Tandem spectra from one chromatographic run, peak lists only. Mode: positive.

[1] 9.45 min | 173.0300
99.0032/100
122.0192/632
132.0035/217
150.0142/999
151.0176/47
173.0304/33

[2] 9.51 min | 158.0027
78.9973/96
90.9767/254
97.0077/434
102.0915/167
106.9920/458
117.9594/40
125.0026/999
128.9507/70
135.9453/39
146.9610/46
148.0184/43

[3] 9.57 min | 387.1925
83.0492/150
101.0596/52
113.0595/38
132.0443/66
175.0155/610
176.0191/47
227.0461/35
231.0783/112
275.0673/173
297.1225/65
331.1302/999
332.1336/238
346.8033/55
387.1951/185

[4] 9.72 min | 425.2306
87.0441/22
90.9767/212
95.0484/25
123.1152/20
220.9355/98
288.9222/81
343.1312/27
418.2633/23
425.2307/999

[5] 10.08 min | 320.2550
107.0859/6
109.1012/7
149.1332/5
175.1478/5
184.8890/142
191.1436/6
219.1384/22
252.8765/25
320.2560/999

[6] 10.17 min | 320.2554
109.1013/25
119.0855/20
184.8889/586
185.8893/23
252.8764/78
320.2559/999

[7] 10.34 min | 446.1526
184.8889/42
318.2401/999
319.2438/300

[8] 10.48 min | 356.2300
95.0854/39
109.1012/35
318.2403/173
319.2419/57
320.2557/999
321.2597/257
325.3286/30
338.3408/86
339.2276/56
356.2272/64

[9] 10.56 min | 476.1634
81.0187/29
150.0890/87
192.0992/275
207.1363/67
250.1411/462
251.1450/76
318.2402/907
319.2437/266
334.2353/272
335.2393/73
348.2509/454
349.2017/99
349.2542/144
476.1636/999

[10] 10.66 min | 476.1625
94.0264/88
164.1046/126
194.1148/98
208.1303/119
220.1308/90
221.1539/199
236.1248/67
264.1566/112
318.2400/789
319.2430/226
334.2349/206
348.2508/369
349.2559/118
476.1630/999

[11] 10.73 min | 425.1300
250.1772/31
298.1541/42
357.1472/999
358.1505/266
390.2981/101

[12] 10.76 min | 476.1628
136.0733/69
178.0839/323
179.0877/35
193.1073/45
206.1153/39
236.1258/586
237.1292/92
318.2402/999
319.2438/252
334.2350/254
335.2385/57
348.2511/558
349.2548/163
476.1635/972

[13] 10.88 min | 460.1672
81.0701/33
95.0855/32
119.0856/88
310.2742/61
318.2405/441
319.2431/119
332.2559/999
333.2596/292

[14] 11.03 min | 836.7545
499.3504/18
499.4237/553
500.4255/185
836.7573/999

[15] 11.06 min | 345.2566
90.9768/52
100.0757/159
107.9668/36
156.1384/999
157.1415/142

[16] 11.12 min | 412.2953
371.1629/545
372.1666/183
374.3025/65
376.3187/999
377.3226/390
412.2964/75

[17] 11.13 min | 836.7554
87.0442/50
499.4234/518
500.4256/176
836.7578/999

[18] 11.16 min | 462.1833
83.0857/30
90.9767/181
158.9642/98
226.9509/41
280.2630/129
312.2890/207
313.2924/68
320.2556/761
321.2592/225
334.2714/999
335.2745/295

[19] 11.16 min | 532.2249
221.1515/122
234.1463/99
250.1771/58
264.1928/85
276.1925/65
292.1877/185
306.2033/65
374.3031/754
375.3062/230
390.2978/226
391.3006/73
404.3136/304
405.3168/117
532.2255/999

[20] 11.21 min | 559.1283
79.0951/30
82.9451/63
90.9767/170
91.0572/30
104.0401/34
135.0029/42
158.9648/49
218.9202/74
226.9505/49
354.8954/42
501.3796/74
559.1322/999

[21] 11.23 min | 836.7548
107.9665/13
371.1642/14
499.4235/424
500.4294/155
836.7573/999

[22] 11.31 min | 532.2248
206.1514/96
248.1620/186
264.1926/38
276.1933/35
292.1876/38
306.2032/316
307.2066/71
374.3030/682
375.3065/230
390.2979/212
391.3012/69
404.3136/324
405.3169/116
532.2256/999

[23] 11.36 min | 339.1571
81.0699/30
95.0854/84
142.9385/999
339.1570/893

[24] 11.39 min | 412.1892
371.1629/999
372.1662/315

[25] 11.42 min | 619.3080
87.0440/7
95.0853/6
107.9666/11
142.9384/9
154.1227/10
171.1486/9
239.0874/9
266.1736/10
311.2957/6
313.6614/7
455.3350/8
499.3611/138
500.3642/65
619.3087/999

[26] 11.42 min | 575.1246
90.9765/34
371.1628/999
372.1661/268
439.1499/225
440.1522/74
455.3345/32

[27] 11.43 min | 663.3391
87.0443/68
90.9765/12
117.0909/24
327.0759/11
383.1400/38
395.3915/10
439.2057/49
440.2047/10
495.2673/68
496.2740/10
543.3862/134
544.3914/44
551.3289/43
663.3358/999

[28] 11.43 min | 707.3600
107.9671/18
158.9638/12
226.9541/14
371.1640/41
567.5385/14
587.4128/148
588.4144/55
707.3615/999

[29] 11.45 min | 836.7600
87.0443/68
226.9525/25
243.9428/23
320.2866/17
371.1649/74
442.3522/15
499.4227/450
500.4268/163
615.9318/16
788.2406/17
836.7578/999

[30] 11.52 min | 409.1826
89.0421/47
116.0529/788
117.0566/42
172.1155/999
173.1189/125
204.0876/232

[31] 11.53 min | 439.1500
82.9451/33
87.0441/125
371.1629/999
372.1662/301
399.2015/48

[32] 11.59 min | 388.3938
91.0543/405
92.0575/29
184.8892/128
252.8761/54
296.3307/221
297.3340/61
388.3940/999

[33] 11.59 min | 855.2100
87.0443/46
90.9766/285
91.0577/211
107.9670/67
158.9641/418
167.0555/53
226.9515/735
243.9423/215
358.0675/39
360.0280/54
362.9257/151
371.1641/188
447.9033/127
855.2088/999

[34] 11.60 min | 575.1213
90.9768/62
218.9205/39
226.9520/35
371.1629/999
372.1664/262
439.1501/242
440.1540/71

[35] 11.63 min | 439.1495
82.9451/43
87.0442/248
90.9766/49
107.9670/43
371.1629/999
372.1658/269
399.1990/119

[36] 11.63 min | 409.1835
80.9481/36
90.9767/83
116.0529/755
156.1385/48
172.1156/999
173.1185/115
204.0873/253
216.9231/34

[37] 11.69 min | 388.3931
91.0543/451
92.0576/41
184.8890/173
184.9801/31
252.8759/67
296.3307/214
297.3342/57
388.3938/999

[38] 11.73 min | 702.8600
87.0441/55
90.9767/360
158.9642/520
226.9517/999
227.9551/40
294.9364/54
362.9265/166
430.9153/45

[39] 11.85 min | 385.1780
90.9765/11
91.9257/9
107.9665/37
181.9485/15
182.0492/9
187.0555/9
324.3252/19
325.3277/16
385.1788/999

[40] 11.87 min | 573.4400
90.9766/15
101.0710/349
102.0744/12
216.9228/18
226.9516/17
371.1641/11
573.4338/999

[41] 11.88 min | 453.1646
80.9482/31
90.9766/47
371.1623/89
385.1786/999
386.1819/263
413.2096/68
413.2663/119

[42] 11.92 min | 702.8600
87.0440/38
90.9767/379
158.9642/472
226.9516/999
227.9548/42
294.9396/52
362.9265/177
430.9133/55

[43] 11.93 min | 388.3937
91.0543/519
184.8891/280
184.9799/19
252.8761/112
296.3305/262
297.3350/73
388.3940/999

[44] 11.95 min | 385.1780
90.9767/33
107.8823/15
107.9669/80
123.0413/24
129.0321/19
181.9501/34
283.3116/19
324.3256/136
385.1785/999

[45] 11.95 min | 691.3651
80.9480/10
90.9767/34
129.9877/8
142.9384/6
158.9644/27
216.9228/40
226.9517/50
239.0873/6
265.9611/10
309.1271/7
352.8989/25
571.4194/118
572.4232/54
691.3672/999

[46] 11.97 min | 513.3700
106.9509/35
107.9663/63
257.2693/55
284.2672/88
473.3227/242
513.3735/999

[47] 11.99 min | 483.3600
91.9249/24
103.0182/26
133.0851/35
139.1125/36
162.9251/38
212.2210/30
228.2333/33
442.2294/142
443.2293/41
483.3660/999

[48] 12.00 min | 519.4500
80.9480/86
87.0441/97
90.9766/120
117.0910/40
158.9646/38
162.9977/88
173.1532/24
216.9231/95
226.9517/43
230.9853/30
385.1784/445
481.2966/20
487.4288/33
519.4499/999

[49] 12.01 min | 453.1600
80.9479/54
90.9767/64
158.9647/35
371.1637/173
372.1662/51
385.1786/999
386.1818/332
413.2090/92
413.2668/84

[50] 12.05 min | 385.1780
90.9765/15
107.9669/28
117.8592/11
129.0541/12
154.1557/12
181.9492/25
186.2357/14
324.3252/89
385.1787/999

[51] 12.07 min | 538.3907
90.9765/121
129.9874/295
158.9643/100
197.9754/30
226.9516/87
265.9627/117
281.2956/68
282.2747/211
283.2815/327
300.3089/73
304.2609/55
385.1783/133
426.2650/98
538.3904/999

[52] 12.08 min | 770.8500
90.9767/346
158.9642/483
226.9517/999
227.9544/46
294.9385/53
362.9261/246
430.9146/114

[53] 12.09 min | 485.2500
90.9766/18
129.0418/12
129.9874/28
133.0855/13
142.9387/150
313.7571/14
349.1784/22
405.2944/15
449.3036/15
485.2516/999

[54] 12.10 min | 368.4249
80.9480/27
87.9772/11
90.9767/127
91.9276/13
104.0082/24
107.9667/34
147.0141/32
158.9640/28
324.3259/337
368.4253/999

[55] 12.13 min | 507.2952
371.1624/215
372.1648/80
427.3394/999
428.3427/333

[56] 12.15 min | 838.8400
87.0442/54
90.9766/271
158.9642/409
226.9516/999
227.9552/46
294.9394/51
362.9263/246
430.9132/167

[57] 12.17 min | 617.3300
87.0441/33
90.9765/99
107.9668/46
112.1262/31
158.9641/46
226.9520/51
237.2091/29
243.9402/29
313.2089/27
497.3829/135
498.3875/31
594.4026/39
607.0720/31
617.3266/999

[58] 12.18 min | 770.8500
90.9767/321
158.9641/499
226.9516/999
227.9554/32
294.9388/47
362.9264/220
430.9140/118

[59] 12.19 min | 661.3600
87.0442/47
117.0911/26
122.0473/26
158.9644/28
226.9506/35
252.8754/33
297.8910/25
320.8636/39
374.1890/24
407.3147/26
462.2912/23
541.4055/79
542.4115/27
661.3574/999

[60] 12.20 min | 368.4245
80.9480/21
87.9771/16
90.9767/119
104.0084/15
107.9666/18
147.0143/9
158.9648/29
324.3259/238
368.4252/999

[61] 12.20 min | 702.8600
90.9767/377
158.9642/476
226.9517/999
227.9547/44
294.9381/45
362.9267/198
430.9127/54

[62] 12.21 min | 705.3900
90.9767/146
129.9873/119
158.9642/166
162.9977/111
226.9514/183
230.9858/48
265.9627/52
274.7584/25
298.9704/54
453.2193/41
579.3690/47
585.4327/123
705.3819/999

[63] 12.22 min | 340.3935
82.0652/7
84.0189/8
90.9765/16
132.9449/7
204.9858/11
295.1870/14
296.2946/29
340.3941/999

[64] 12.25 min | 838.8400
87.0441/67
90.9766/287
158.9641/452
226.9516/999
227.9550/36
294.9378/63
362.9267/290
430.9134/244
431.9165/31

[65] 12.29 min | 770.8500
90.9766/389
158.9642/508
226.9516/999
227.9561/39
294.9388/38
362.9268/224
430.9131/105

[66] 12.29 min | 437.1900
80.9480/206
87.9775/23
89.0598/43
90.9767/171
104.0085/35
107.9667/144
147.0138/45
158.9639/77
175.9545/33
216.9237/175
226.9497/30
233.0258/89
243.9412/34
437.1925/999

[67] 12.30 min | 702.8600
87.0440/30
90.9767/417
158.9642/521
226.9517/999
227.9544/42
294.9382/48
362.9264/217
430.9142/59

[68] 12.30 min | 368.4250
80.9479/12
87.9770/5
90.9767/79
104.0084/14
107.9668/23
147.0140/16
158.9644/22
233.0256/13
324.3257/153
368.4251/999

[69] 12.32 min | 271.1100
90.9768/40
124.0866/47
135.0027/999
148.0868/184
149.0711/44
162.9984/216
164.8237/33
184.8885/49
189.1147/60
225.1101/52
230.1407/765
231.1239/342
248.0693/34
254.2481/140

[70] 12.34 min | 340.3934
90.9769/12
91.9259/14
106.9821/9
204.9865/12
205.0451/10
220.2448/8
289.0700/8
295.1871/9
296.2946/13
323.7646/8
340.3939/999

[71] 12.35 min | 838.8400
87.0442/50
90.9767/291
158.9642/420
226.9516/999
227.9554/54
294.9388/57
362.9264/286
430.9138/210

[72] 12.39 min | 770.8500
90.9767/308
158.9642/467
226.9517/999
227.9547/46
294.9378/46
362.9266/238
430.9147/122

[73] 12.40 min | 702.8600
90.9766/392
158.9641/523
226.9516/999
227.9549/49
294.9384/56
362.9265/190
430.9145/43

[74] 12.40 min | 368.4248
80.9480/16
87.9769/6
90.9766/79
104.0081/10
107.9668/21
158.9636/20
324.3258/134
368.4251/999

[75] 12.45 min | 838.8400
87.0443/38
90.9767/274
158.9643/438
226.9517/999
227.9547/49
294.9386/43
362.9265/219
430.9142/150

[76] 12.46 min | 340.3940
90.9764/9
204.9861/28
295.3381/9
296.2951/16
340.3941/999

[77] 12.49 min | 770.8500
90.9767/322
158.9642/460
226.9517/999
227.9551/34
294.9377/32
362.9265/222
430.9139/103

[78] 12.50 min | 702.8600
90.9767/335
158.9642/444
226.9517/999
227.9554/47
294.9388/56
362.9265/194
430.9140/52

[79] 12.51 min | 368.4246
80.9480/9
90.9767/56
104.0081/14
107.9669/18
147.0140/11
158.9640/22
324.3257/123
368.4251/999

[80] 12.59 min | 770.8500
90.9766/362
158.9641/478
226.9515/999
227.9547/46
294.9388/52
362.9263/252
430.9135/108

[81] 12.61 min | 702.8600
87.0441/37
90.9766/369
158.9641/482
226.9515/999
227.9550/47
294.9379/50
362.9263/204
430.9132/50

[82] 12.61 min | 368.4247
80.9480/9
90.9766/51
104.0082/13
107.9667/12
147.0140/6
158.9641/16
324.3257/105
368.4251/999

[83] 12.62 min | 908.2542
90.9764/308
91.0573/999
158.9643/581
167.0554/621
225.0426/460
226.9516/818
239.0948/710
285.0088/305
299.0605/547
355.0696/519
357.0684/373
359.0285/655
361.0255/427
431.0846/338

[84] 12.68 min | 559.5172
90.9768/26
127.9957/8
162.9989/6
205.0916/7
218.9197/12
226.9517/15
318.2166/6
353.8844/7
357.1478/8
478.3669/8
483.9416/8
519.2614/148
552.0167/7
559.5173/999

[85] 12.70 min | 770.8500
90.9767/385
158.9641/517
226.9516/999
227.9554/49
294.9380/51
362.9263/266
430.9133/112

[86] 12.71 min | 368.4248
80.9480/10
87.9772/9
90.9767/47
104.0082/10
107.9668/13
147.0140/15
158.9642/12
324.3258/109
368.4252/999

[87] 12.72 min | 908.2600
91.0574/999
167.0556/591
225.0431/533
226.9516/715
239.0949/751
285.0092/368
299.0616/730
355.0703/603
356.0690/384
357.0689/395
359.0284/634
360.0287/420
361.0278/506
431.0870/417

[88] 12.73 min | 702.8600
87.0441/53
90.9767/382
158.9641/502
226.9516/999
227.9550/42
294.9379/49
362.9265/211
430.9133/46

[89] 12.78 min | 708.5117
216.9225/79
226.9516/105
327.0778/105
383.1407/307
439.2031/551
440.2068/202
495.2657/999
496.2693/358
551.3285/479
552.3328/206
607.3912/444
608.3942/240
663.4525/334
664.4565/230

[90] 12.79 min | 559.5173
90.9767/26
135.0028/12
158.9642/10
226.9518/15
357.1486/11
519.2610/287
559.5171/999

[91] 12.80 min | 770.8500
90.9767/341
158.9642/484
226.9516/999
227.9546/41
294.9376/35
362.9264/213
430.9141/99

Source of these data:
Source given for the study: environmental samples
Instrument: Q Exactive
Preparation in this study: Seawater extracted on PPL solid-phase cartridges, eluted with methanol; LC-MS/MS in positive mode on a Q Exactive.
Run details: method: positive mode; extract: PPL solid-phase extraction; material: seawater dissolved organic matter
Title: Marine DOM Hawaii K-Bay Survey
Repository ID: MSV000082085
